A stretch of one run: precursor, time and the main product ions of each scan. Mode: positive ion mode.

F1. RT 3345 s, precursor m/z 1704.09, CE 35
[1660.98,1.000], [1490.81,0.652], [1209.60,0.503], [1556.11,0.440], [1641.52,0.381], [1685.96,0.348], [1607.45,0.323], [886.28,0.290], [1666.27,0.285], [1529.14,0.236], [1047.51,0.179], [1683.21,0.136], [1467.08,0.130], [1420.78,0.117], [1687.40,0.088], [1690.46,0.075], [1606.67,0.070], [889.50,0.060], [896.56,0.056], [1145.22,0.055], [1116.14,0.052], [958.89,0.052], [1318.89,0.052]

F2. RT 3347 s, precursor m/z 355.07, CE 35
[267.05,1.000], [336.93,0.552], [284.79,0.113], [314.01,0.077], [310.97,0.074], [338.14,0.070], [319.11,0.059], [335.07,0.053], [339.01,0.050], [327.17,0.047], [354.92,0.040], [313.19,0.038], [336.03,0.037], [261.04,0.033], [297.17,0.031], [309.03,0.031]

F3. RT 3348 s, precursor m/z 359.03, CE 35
[341.05,1.000], [340.22,0.141], [318.03,0.090], [314.99,0.065], [342.18,0.055], [339.09,0.054], [359.14,0.045], [317.27,0.044], [323.06,0.042], [268.11,0.040], [313.04,0.039], [331.27,0.038], [321.83,0.033]

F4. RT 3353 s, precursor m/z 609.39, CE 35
[591.08,1.000], [590.36,0.224], [573.06,0.203], [592.18,0.202], [589.08,0.195], [495.06,0.193], [565.10,0.189], [472.94,0.155], [514.94,0.151], [563.09,0.087], [549.19,0.074], [547.08,0.073], [570.98,0.072], [566.25,0.071], [550.20,0.070], [513.07,0.065], [515.92,0.064], [483.10,0.060], [465.28,0.057], [463.02,0.052], [553.23,0.048], [437.16,0.047], [453.46,0.047], [474.15,0.045], [581.05,0.042], [567.80,0.039], [521.29,0.039], [524.21,0.039]

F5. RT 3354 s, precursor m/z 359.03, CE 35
[341.14,1.000], [340.52,0.519], [317.91,0.131], [323.11,0.113], [358.77,0.112], [315.08,0.101], [327.11,0.097], [339.04,0.086], [342.10,0.077], [330.99,0.075], [212.08,0.068], [317.05,0.064], [314.15,0.064], [265.01,0.050], [269.05,0.049], [299.44,0.048], [271.08,0.048], [245.12,0.047], [302.21,0.045], [330.04,0.039], [295.10,0.037], [320.91,0.036], [303.16,0.035], [270.07,0.034], [301.21,0.033]

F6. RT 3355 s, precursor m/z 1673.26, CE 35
[1624.39,1.000], [1650.72,0.923], [1602.37,0.587], [1074.97,0.435], [1656.02,0.432], [1447.99,0.352], [1654.65,0.349], [1643.79,0.307], [1645.80,0.301], [1601.63,0.271], [1582.10,0.266], [1365.77,0.262], [1668.05,0.219], [1653.68,0.181], [1635.92,0.176], [1618.22,0.173], [914.30,0.162], [1397.54,0.160], [1159.05,0.157], [1625.04,0.157], [1605.53,0.147], [1616.88,0.129], [1542.82,0.104], [1480.93,0.099], [1648.04,0.088], [896.52,0.078]

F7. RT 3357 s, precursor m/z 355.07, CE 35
[267.01,1.000], [337.10,0.469], [336.38,0.144], [310.99,0.106], [285.04,0.094], [313.99,0.071], [319.08,0.057], [339.31,0.053], [354.90,0.048], [338.29,0.045], [313.06,0.034], [309.15,0.032]

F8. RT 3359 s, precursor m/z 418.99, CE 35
[401.01,1.000], [400.04,0.307], [398.91,0.123], [325.06,0.117], [374.97,0.115], [391.17,0.104], [418.78,0.103], [401.96,0.089], [378.08,0.081], [382.97,0.080], [402.99,0.067], [330.05,0.066], [382.29,0.065], [359.21,0.060], [360.26,0.054], [331.11,0.050], [305.24,0.049], [377.00,0.049], [373.20,0.040], [328.14,0.040], [346.21,0.039], [344.95,0.039], [362.33,0.037], [374.11,0.037], [291.09,0.036], [372.42,0.036], [361.20,0.034], [329.12,0.033]

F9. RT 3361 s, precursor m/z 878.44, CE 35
[860.34,1.000], [861.53,0.446], [859.48,0.354], [763.78,0.271], [850.58,0.266], [841.85,0.225], [765.55,0.225], [831.81,0.156], [818.90,0.151], [857.85,0.118], [849.91,0.105], [832.68,0.090], [833.47,0.087], [761.37,0.085], [764.79,0.082], [779.39,0.080], [842.96,0.077], [747.02,0.075], [839.58,0.074], [692.54,0.068], [843.61,0.066], [743.33,0.062], [834.52,0.061], [742.33,0.057], [648.46,0.053], [817.34,0.052], [650.48,0.050], [664.16,0.049]

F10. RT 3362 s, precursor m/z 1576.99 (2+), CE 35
[1765.36,1.000], [1853.81,0.899], [1873.22,0.481], [1400.10,0.447], [1932.22,0.304], [1523.25,0.297], [1748.18,0.290], [1512.86,0.289], [1472.69,0.281], [1511.93,0.253], [1456.07,0.239], [1549.45,0.214], [888.05,0.171], [625.57,0.171], [1099.58,0.148], [1855.23,0.125], [1331.46,0.117], [1494.33,0.115], [1992.83,0.111], [1303.18,0.091], [1141.12,0.090], [1794.85,0.082], [1486.17,0.078], [1514.20,0.068], [1041.81,0.064], [1540.72,0.064], [1380.90,0.061], [664.64,0.055]

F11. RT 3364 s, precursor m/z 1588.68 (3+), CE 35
[1610.68,1.000], [1617.43,0.928], [1671.10,0.924], [1768.69,0.850], [1694.20,0.807], [1625.98,0.685], [1880.28,0.644], [1948.04,0.633], [1752.51,0.523], [1719.40,0.427], [1567.85,0.424], [1745.22,0.382], [1260.90,0.369], [1494.04,0.369], [1801.87,0.364], [1661.70,0.349], [1773.19,0.334], [1666.07,0.331], [1170.03,0.330], [1997.77,0.296], [1800.29,0.271], [1552.39,0.254], [1999.84,0.251], [1678.61,0.247], [1559.29,0.199], [1550.30,0.197], [1676.87,0.183], [1829.82,0.172]

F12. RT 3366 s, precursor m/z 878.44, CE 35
[860.35,1.000], [861.51,0.542], [859.43,0.366], [841.87,0.308], [765.50,0.291], [764.29,0.239], [850.56,0.232], [831.80,0.182], [763.39,0.140], [818.80,0.123], [741.96,0.115], [857.90,0.110], [840.11,0.100], [849.75,0.090], [785.97,0.089], [779.43,0.083], [833.93,0.082], [748.33,0.081], [843.16,0.080], [551.09,0.072], [749.39,0.070], [823.83,0.064], [833.12,0.063], [675.14,0.060], [821.26,0.056], [816.21,0.056], [742.94,0.056], [761.36,0.052]

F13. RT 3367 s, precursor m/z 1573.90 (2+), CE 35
[1681.99,1.000], [1721.29,0.949], [1477.17,0.592], [1984.12,0.543], [1736.49,0.532], [1515.92,0.422], [1553.47,0.379], [1419.87,0.326], [1480.14,0.322], [1146.24,0.293], [1316.15,0.269], [1555.43,0.213], [953.28,0.211], [1508.90,0.196], [1481.51,0.190], [1796.28,0.183], [1680.52,0.172], [1303.35,0.169], [871.56,0.148], [1491.69,0.132], [1444.63,0.132], [1423.91,0.112], [868.19,0.105], [1575.80,0.098], [1259.28,0.098], [1229.90,0.096], [1489.00,0.087], [1537.08,0.082]

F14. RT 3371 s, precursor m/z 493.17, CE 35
[475.13,1.000], [249.09,0.930], [437.18,0.911], [267.18,0.344], [474.49,0.343], [448.98,0.205], [211.05,0.139], [473.15,0.121], [399.09,0.117], [476.19,0.116], [323.13,0.106], [447.04,0.101], [456.53,0.098], [379.21,0.088], [419.14,0.086], [433.26,0.081], [398.37,0.071], [457.24,0.065], [472.28,0.063], [448.22,0.060], [465.33,0.057], [400.08,0.054], [430.43,0.051], [357.20,0.051], [393.13,0.047], [413.24,0.047], [451.28,0.045], [455.41,0.042]

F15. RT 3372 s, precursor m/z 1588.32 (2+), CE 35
[1636.16,1.000], [1653.02,0.802], [1633.78,0.564], [1604.28,0.523], [1724.82,0.523], [1691.51,0.373], [1555.34,0.358], [1309.27,0.308], [1679.78,0.288], [1559.05,0.257], [1962.66,0.238], [1543.53,0.233], [1728.76,0.226], [1688.38,0.207], [1489.68,0.170], [1350.38,0.162], [1174.86,0.151], [1571.27,0.148], [925.50,0.144], [1622.30,0.141], [840.61,0.135], [1385.30,0.132], [1676.62,0.120], [1414.51,0.118], [1307.79,0.114], [1485.44,0.111], [1665.87,0.096], [1046.96,0.073]

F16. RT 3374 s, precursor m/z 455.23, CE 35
[267.14,1.000], [211.07,0.815], [437.24,0.805], [436.36,0.110], [411.15,0.101], [361.12,0.101], [418.97,0.093], [435.16,0.093], [409.29,0.073], [454.83,0.064], [427.13,0.050], [341.08,0.049], [381.16,0.042], [399.33,0.041], [327.06,0.040], [245.20,0.038], [398.63,0.036], [359.03,0.031], [408.33,0.031]

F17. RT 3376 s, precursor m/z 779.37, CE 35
[761.18,1.000], [762.43,0.498], [664.49,0.297], [743.14,0.269], [760.43,0.236], [734.78,0.184], [751.35,0.167], [665.19,0.161], [759.19,0.149], [732.95,0.136], [551.28,0.134], [647.45,0.111], [643.15,0.107], [719.92,0.098], [684.81,0.095], [480.09,0.085], [718.97,0.079], [740.95,0.076], [666.19,0.075], [758.50,0.070], [534.10,0.070], [690.69,0.061], [717.33,0.057], [663.03,0.054], [723.16,0.054], [741.98,0.054], [636.56,0.053], [648.46,0.052]

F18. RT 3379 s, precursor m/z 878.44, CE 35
[860.50,1.000], [859.63,0.735], [861.45,0.645], [765.51,0.346], [763.90,0.346], [841.93,0.304], [850.55,0.301], [831.80,0.208], [858.08,0.185], [741.67,0.143], [833.93,0.142], [818.79,0.136], [843.08,0.134], [832.94,0.114], [784.11,0.100], [650.41,0.098], [551.31,0.094], [761.34,0.087], [764.89,0.087], [782.06,0.086], [816.37,0.085], [664.35,0.080], [834.57,0.077], [779.60,0.075], [840.16,0.072], [692.44,0.066], [747.81,0.065], [734.16,0.063]

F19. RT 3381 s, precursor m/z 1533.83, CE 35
[1506.61,1.000], [1514.01,0.788], [1511.32,0.646], [1513.19,0.583], [1501.99,0.565], [1505.06,0.467], [1484.33,0.295], [964.66,0.216], [634.48,0.195], [1502.63,0.193], [1198.86,0.189], [1516.07,0.169], [1418.97,0.168], [1057.75,0.159], [1423.92,0.146], [1414.59,0.145], [1075.45,0.144], [1328.73,0.144], [1333.62,0.140], [1409.24,0.128], [1006.23,0.118], [1488.13,0.109], [620.59,0.106], [1180.32,0.099], [1118.88,0.096], [1205.17,0.092], [1493.24,0.092], [1413.00,0.091]

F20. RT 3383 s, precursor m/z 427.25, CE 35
[409.14,1.000], [408.28,0.151], [391.08,0.150], [383.18,0.140], [410.11,0.137], [386.02,0.119], [407.06,0.111], [333.08,0.087], [384.22,0.075], [385.25,0.063], [313.11,0.058], [381.09,0.057], [382.43,0.057], [427.03,0.055], [314.13,0.054], [371.08,0.052], [399.36,0.042], [339.20,0.038], [334.13,0.035], [366.07,0.034], [363.19,0.032], [355.24,0.032], [389.17,0.030]

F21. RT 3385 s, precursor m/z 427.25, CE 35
[409.20,1.000], [408.43,0.411], [390.92,0.195], [407.05,0.185], [333.03,0.149], [410.16,0.149], [399.12,0.115], [383.09,0.102], [385.98,0.100], [381.08,0.083], [313.05,0.081], [385.28,0.056], [368.50,0.055], [355.18,0.054], [391.96,0.053], [367.59,0.053], [384.41,0.050], [366.70,0.044], [341.40,0.035], [299.06,0.035], [365.07,0.034], [362.59,0.034], [327.35,0.031], [334.00,0.031]

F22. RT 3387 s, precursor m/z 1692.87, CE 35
[1651.74,1.000], [1645.91,0.931], [1648.49,0.743], [1657.70,0.716], [1676.08,0.493], [1590.52,0.463], [1205.21,0.440], [1518.83,0.437], [1614.01,0.407], [1209.86,0.373], [1391.02,0.362], [1643.49,0.354], [1362.71,0.318], [1419.81,0.308], [1659.52,0.279], [1646.76,0.263], [1509.86,0.196], [1318.73,0.189], [1649.18,0.187], [1511.13,0.174], [1561.79,0.169], [1479.95,0.163], [1210.53,0.162], [1360.92,0.159], [1461.82,0.150], [1455.68,0.124], [1172.68,0.112], [1309.29,0.110]

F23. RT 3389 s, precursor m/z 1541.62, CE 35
[1522.34,1.000], [1504.66,0.804], [1406.06,0.576], [1417.28,0.532], [1323.54,0.529], [1248.57,0.385], [1515.51,0.379], [1204.24,0.333], [1379.79,0.328], [1404.75,0.319], [1415.56,0.313], [1414.22,0.272], [1247.67,0.259], [606.35,0.245], [1502.99,0.235], [1521.09,0.225], [1313.55,0.222], [1215.56,0.211], [1465.52,0.183], [952.16,0.182], [1481.74,0.174], [1340.71,0.173], [1510.91,0.172], [1108.71,0.165], [1444.65,0.160], [1507.46,0.150], [1114.63,0.145], [942.78,0.145]

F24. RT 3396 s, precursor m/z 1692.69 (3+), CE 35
[1813.21,1.000], [1896.77,0.827], [1814.79,0.692], [1846.85,0.652], [1775.67,0.603], [1837.55,0.592], [1898.50,0.517], [1863.74,0.497], [1843.47,0.482], [1978.66,0.481], [1556.95,0.465], [1658.50,0.415], [1866.98,0.390], [1433.68,0.355], [1604.65,0.333], [1177.52,0.320], [1834.99,0.320], [1628.28,0.319], [1759.34,0.317], [1612.45,0.313], [1983.44,0.305], [1629.43,0.293], [1426.48,0.290], [1805.75,0.283], [903.17,0.261], [1570.32,0.261], [1901.72,0.257], [1806.76,0.249]

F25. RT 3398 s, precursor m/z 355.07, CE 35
[266.96,1.000], [337.10,0.418], [336.28,0.341], [284.93,0.169], [318.20,0.078], [272.24,0.075], [338.11,0.062], [318.99,0.058], [327.02,0.054], [311.09,0.053], [314.00,0.053], [339.21,0.052], [335.13,0.051], [308.72,0.045], [253.20,0.040], [324.92,0.038], [254.17,0.038], [261.11,0.036], [297.11,0.035], [295.10,0.033]

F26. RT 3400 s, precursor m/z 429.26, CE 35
[411.16,1.000], [341.11,0.817], [410.48,0.493], [384.97,0.294], [412.15,0.186], [409.04,0.180], [335.08,0.165], [393.07,0.130], [401.12,0.123], [383.27,0.092], [387.95,0.089], [429.27,0.086], [374.83,0.082], [373.24,0.070], [343.22,0.064], [358.31,0.060], [369.37,0.060], [386.80,0.060], [391.16,0.057], [384.21,0.055], [292.87,0.053], [315.04,0.048], [335.97,0.047], [402.10,0.045], [356.18,0.044], [339.13,0.041], [367.18,0.039], [349.05,0.038]

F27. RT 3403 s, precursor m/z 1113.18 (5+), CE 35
[1094.38,1.000], [1095.25,0.761], [1093.25,0.728], [1224.97,0.704], [1092.30,0.669], [1251.21,0.591], [1040.43,0.518], [998.75,0.506], [1196.45,0.482], [1075.84,0.473], [976.60,0.442], [1066.24,0.412], [1220.89,0.410], [1282.45,0.401], [953.29,0.389], [1045.53,0.381], [1437.57,0.372], [1074.72,0.362], [1166.48,0.360], [845.56,0.350], [1201.65,0.341], [958.38,0.337], [1172.31,0.306], [1008.85,0.300], [1343.77,0.287], [1160.64,0.280], [1324.43,0.274], [1480.37,0.274]

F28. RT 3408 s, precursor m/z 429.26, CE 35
[411.24,1.000], [410.34,0.646], [341.12,0.627], [393.12,0.167], [409.08,0.124], [385.10,0.109], [335.14,0.098], [412.09,0.094], [392.22,0.089], [358.33,0.069], [383.17,0.069], [400.23,0.060], [314.75,0.056], [388.00,0.052], [337.19,0.050], [329.11,0.045], [359.09,0.044], [429.31,0.043], [331.21,0.041], [390.20,0.039], [382.34,0.039], [340.51,0.038], [408.17,0.038], [387.02,0.038], [357.35,0.038], [386.33,0.037], [397.03,0.037], [366.89,0.036]

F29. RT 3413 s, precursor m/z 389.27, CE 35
[371.16,1.000], [353.20,0.824], [335.22,0.324], [271.13,0.156], [317.24,0.067], [372.23,0.031], [368.95,0.031]

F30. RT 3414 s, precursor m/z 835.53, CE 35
[429.36,1.000], [817.30,0.517], [816.56,0.404], [799.24,0.300], [815.07,0.232], [721.17,0.204], [797.02,0.166], [788.94,0.131], [818.04,0.115], [699.12,0.104], [775.87,0.089], [791.31,0.083], [428.44,0.057], [793.96,0.048], [795.07,0.046], [745.08,0.044], [742.29,0.042], [700.15,0.042], [790.04,0.041], [775.19,0.040], [800.16,0.039], [797.88,0.037], [722.19,0.036], [747.93,0.035], [761.08,0.034], [717.26,0.032], [427.14,0.032], [623.77,0.031]

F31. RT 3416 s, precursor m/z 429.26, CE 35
[411.06,1.000], [341.04,0.601], [410.25,0.268], [334.98,0.154], [385.17,0.151], [393.11,0.129], [383.17,0.103], [409.24,0.092], [412.24,0.084], [400.99,0.082], [388.11,0.079], [392.23,0.077], [369.00,0.072], [387.22,0.070], [315.12,0.070], [358.34,0.053], [370.02,0.052], [366.82,0.051], [329.04,0.048], [408.54,0.048], [398.96,0.045], [386.19,0.043], [390.80,0.041], [399.98,0.039], [374.93,0.034], [402.17,0.033], [388.98,0.033], [371.09,0.031]

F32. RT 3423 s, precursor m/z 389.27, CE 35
[371.12,1.000], [353.17,0.743], [335.23,0.247], [271.18,0.108], [372.04,0.071], [345.02,0.050], [347.99,0.048], [369.03,0.047], [317.17,0.047], [295.00,0.035], [389.01,0.035], [361.11,0.031]

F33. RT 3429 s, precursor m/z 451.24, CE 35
[433.20,1.000], [395.25,0.171], [415.16,0.105], [423.11,0.097], [407.02,0.086], [431.03,0.084], [432.45,0.080], [450.96,0.068], [357.08,0.059], [434.28,0.049], [405.14,0.049], [409.83,0.048], [392.98,0.040], [353.19,0.033]

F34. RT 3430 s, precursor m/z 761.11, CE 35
[655.13,1.000], [743.13,0.151], [742.39,0.086], [699.18,0.085], [725.15,0.052], [717.16,0.048], [741.19,0.046], [724.35,0.042], [646.92,0.035]

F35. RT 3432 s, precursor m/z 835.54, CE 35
[817.07,1.000], [429.29,0.889], [799.00,0.602], [721.13,0.537], [815.01,0.369], [817.81,0.352], [775.75,0.327], [791.32,0.281], [771.76,0.205], [799.75,0.204], [796.95,0.179], [816.42,0.158], [789.27,0.147], [788.67,0.145], [750.26,0.141], [698.92,0.139], [699.79,0.139], [720.50,0.134], [747.91,0.129], [781.13,0.114], [738.77,0.095], [747.13,0.091], [792.66,0.091], [773.01,0.088], [722.21,0.080], [789.95,0.075], [818.54,0.072], [815.80,0.070]

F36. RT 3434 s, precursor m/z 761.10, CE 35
[655.11,1.000], [743.14,0.188], [699.06,0.098], [742.26,0.084], [725.26,0.063], [647.14,0.046], [741.08,0.044], [716.99,0.039], [724.49,0.035]

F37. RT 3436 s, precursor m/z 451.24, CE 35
[433.20,1.000], [395.13,0.169], [414.97,0.148], [432.59,0.145], [407.06,0.110], [423.04,0.098], [431.03,0.096], [434.14,0.096], [410.00,0.076], [357.07,0.075], [391.20,0.055], [405.32,0.054], [379.12,0.047], [404.56,0.044], [337.02,0.043], [266.50,0.039], [393.01,0.034], [451.39,0.032], [389.09,0.032]

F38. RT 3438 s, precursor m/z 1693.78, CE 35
[1665.41,1.000], [1626.19,0.650], [1412.09,0.385], [1663.90,0.297], [1332.69,0.287], [1035.70,0.270], [1434.84,0.243], [1670.00,0.226], [1203.97,0.225], [1674.80,0.220], [1652.71,0.217], [777.21,0.211], [1471.58,0.209], [1209.23,0.192], [1664.62,0.174], [1461.18,0.154], [1565.33,0.152], [1268.49,0.144], [1204.76,0.140], [1183.98,0.139], [1561.34,0.135], [1201.95,0.124], [1536.67,0.120], [1668.85,0.115], [1518.39,0.115], [1315.30,0.113], [1623.19,0.109], [1675.85,0.108]

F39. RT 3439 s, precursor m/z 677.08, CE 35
[589.08,1.000], [658.51,0.542], [615.20,0.539], [571.09,0.465], [659.22,0.437], [633.11,0.327], [640.92,0.289], [614.57,0.147], [657.18,0.108], [563.00,0.106], [540.76,0.097], [617.40,0.079], [640.11,0.073], [583.16,0.069], [591.24,0.069], [632.26,0.067], [630.26,0.067], [527.13,0.064], [544.96,0.063], [613.12,0.063], [588.45,0.060], [656.24,0.054], [580.69,0.053], [631.28,0.052], [634.10,0.050], [639.05,0.049], [677.27,0.048], [576.77,0.044]

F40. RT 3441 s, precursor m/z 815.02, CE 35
[771.12,1.000], [708.98,0.842], [797.17,0.628], [796.31,0.593], [779.25,0.321], [778.35,0.243], [795.09,0.238], [727.02,0.229], [770.17,0.220], [700.17,0.212], [701.09,0.204], [755.24,0.203], [678.86,0.199], [725.87,0.184], [664.84,0.162], [768.87,0.136], [710.00,0.134], [710.88,0.114], [753.24,0.109], [776.26,0.107], [734.87,0.105], [754.21,0.094], [777.17,0.085], [683.25,0.083], [750.94,0.080], [635.14,0.078], [767.97,0.073], [783.03,0.073]

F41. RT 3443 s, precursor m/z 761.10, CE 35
[655.16,1.000], [743.15,0.133], [699.10,0.109], [742.37,0.065], [724.53,0.043], [717.07,0.038]

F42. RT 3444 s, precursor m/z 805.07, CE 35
[717.14,1.000], [787.01,0.793], [785.02,0.768], [786.10,0.355], [769.07,0.316], [691.11,0.202], [718.14,0.168], [449.08,0.164], [768.34,0.160], [760.97,0.146], [758.43,0.139], [741.28,0.116], [669.08,0.112], [744.88,0.106], [760.16,0.106], [690.19,0.098], [698.80,0.090], [743.26,0.085], [710.90,0.083], [379.03,0.080], [757.17,0.067], [668.10,0.067], [742.41,0.067], [745.94,0.065], [732.43,0.065], [766.48,0.061], [774.18,0.055], [788.41,0.055]

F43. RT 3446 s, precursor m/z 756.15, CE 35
[738.11,1.000], [737.24,0.526], [641.99,0.293], [719.30,0.255], [736.11,0.233], [720.17,0.180], [739.12,0.169], [697.05,0.165], [712.17,0.161], [692.42,0.159], [735.23,0.154], [711.36,0.153], [718.29,0.124], [696.14,0.118], [693.32,0.105], [709.45,0.100], [619.99,0.087], [727.41,0.080], [698.40,0.073], [640.73,0.060], [660.36,0.059], [618.82,0.059], [641.37,0.059], [657.91,0.056], [730.61,0.056], [695.38,0.054], [604.64,0.054], [728.61,0.052]

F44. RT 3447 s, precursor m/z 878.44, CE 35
[861.40,1.000], [859.62,0.918], [860.38,0.854], [850.60,0.516], [765.32,0.443], [841.98,0.326], [764.04,0.285], [857.95,0.266], [833.44,0.262], [819.00,0.245], [814.91,0.232], [742.05,0.219], [831.61,0.187], [843.03,0.171], [849.88,0.161], [761.43,0.160], [834.46,0.156], [832.36,0.151], [746.22,0.143], [816.15,0.133], [749.45,0.119], [817.88,0.109], [839.83,0.109], [551.50,0.109], [760.05,0.088], [720.49,0.087], [762.29,0.087], [737.10,0.085]

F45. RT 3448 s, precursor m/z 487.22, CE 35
[451.19,1.000], [469.18,0.591], [468.38,0.146], [443.19,0.095], [467.16,0.065], [470.07,0.062], [449.02,0.054], [441.15,0.049], [393.08,0.046], [445.66,0.046], [430.99,0.043], [427.40,0.039], [430.13,0.037], [442.24,0.036], [412.72,0.035], [423.18,0.032], [429.14,0.032], [486.89,0.031], [459.20,0.031]

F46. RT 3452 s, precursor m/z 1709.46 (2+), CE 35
[1609.24,1.000], [1849.09,0.989], [1896.63,0.698], [1673.08,0.531], [1824.49,0.531], [1817.57,0.458], [1913.13,0.384], [1785.04,0.333], [1681.69,0.278], [1678.64,0.274], [889.05,0.219], [1837.56,0.207], [826.37,0.168], [1613.47,0.153], [1534.71,0.148], [1828.24,0.145], [1375.60,0.141], [709.51,0.140], [666.21,0.138], [1311.37,0.116], [1242.33,0.105], [1833.83,0.095], [1829.08,0.087], [1030.78,0.081], [1357.68,0.077], [1438.27,0.064], [1834.81,0.055], [1377.06,0.055]

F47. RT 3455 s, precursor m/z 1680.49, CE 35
[1551.26,1.000], [1466.14,0.297], [1009.90,0.279], [1607.70,0.262], [919.46,0.172], [1630.83,0.167], [1616.10,0.161], [1522.13,0.126], [1643.20,0.120], [1635.68,0.115], [800.46,0.108], [1524.74,0.107], [664.72,0.102], [1662.24,0.102], [832.96,0.080], [1597.63,0.076], [1476.75,0.056]

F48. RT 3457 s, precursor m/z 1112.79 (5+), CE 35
[1171.42,1.000], [1094.00,0.953], [1094.74,0.483], [1323.19,0.418], [1253.30,0.404], [1220.98,0.402], [932.62,0.400], [959.30,0.394], [1438.55,0.375], [1224.91,0.364], [1053.40,0.348], [1337.83,0.348], [1201.67,0.338], [1045.50,0.332], [1196.51,0.284], [1076.25,0.281], [1277.76,0.273], [1343.59,0.262], [1077.09,0.256], [1158.40,0.249], [1072.52,0.239], [947.84,0.234], [1288.90,0.232], [1054.50,0.226], [1009.77,0.225], [1395.11,0.224], [1092.52,0.213], [1216.61,0.209]

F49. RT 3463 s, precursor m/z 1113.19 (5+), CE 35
[1224.71,1.000], [1094.47,0.825], [1196.71,0.668], [1171.33,0.492], [1053.46,0.468], [1138.91,0.462], [1437.52,0.453], [1075.88,0.448], [1282.17,0.429], [1253.11,0.426], [1220.62,0.348], [1201.17,0.321], [1054.08,0.307], [959.00,0.290], [1191.53,0.282], [1008.38,0.267], [1438.58,0.267], [1050.86,0.264], [1045.40,0.262], [1258.87,0.250], [1172.10,0.247], [1055.01,0.245], [1277.77,0.235], [1335.63,0.234], [998.94,0.228], [1085.72,0.222], [996.30,0.216], [1297.03,0.215]

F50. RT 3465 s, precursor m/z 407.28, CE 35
[388.95,1.000], [371.22,0.186], [353.34,0.143], [390.09,0.104], [351.18,0.103], [363.22,0.098], [387.10,0.092], [365.91,0.088], [361.23,0.085], [379.08,0.058], [313.17,0.054], [349.05,0.037], [370.44,0.030]

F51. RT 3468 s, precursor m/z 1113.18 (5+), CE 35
[1220.72,1.000], [1225.41,0.941], [1224.78,0.713], [932.36,0.654], [1094.66,0.576], [958.79,0.564], [959.71,0.510], [953.52,0.505], [1075.87,0.484], [1196.23,0.474], [1180.76,0.448], [1201.42,0.444], [1437.44,0.422], [1281.75,0.393], [1053.13,0.390], [1171.73,0.367], [1170.90,0.364], [998.55,0.327], [1221.46,0.327], [1175.95,0.304], [1250.76,0.302], [1372.44,0.300], [961.17,0.295], [1334.22,0.292], [1074.85,0.289], [879.01,0.282], [1338.52,0.266], [1029.30,0.265]

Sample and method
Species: Homo sapiens
MS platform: Thermo LTQ XL
Sample: material: sweat; method: gel loaded with 175ug_Peptide; fraction: gel slice 7; treatment: exercise on treadmill; chromatography: Reversed phase; Easy-Spray PepMap 50µm x 150µm, 100Å, 2µm
Project: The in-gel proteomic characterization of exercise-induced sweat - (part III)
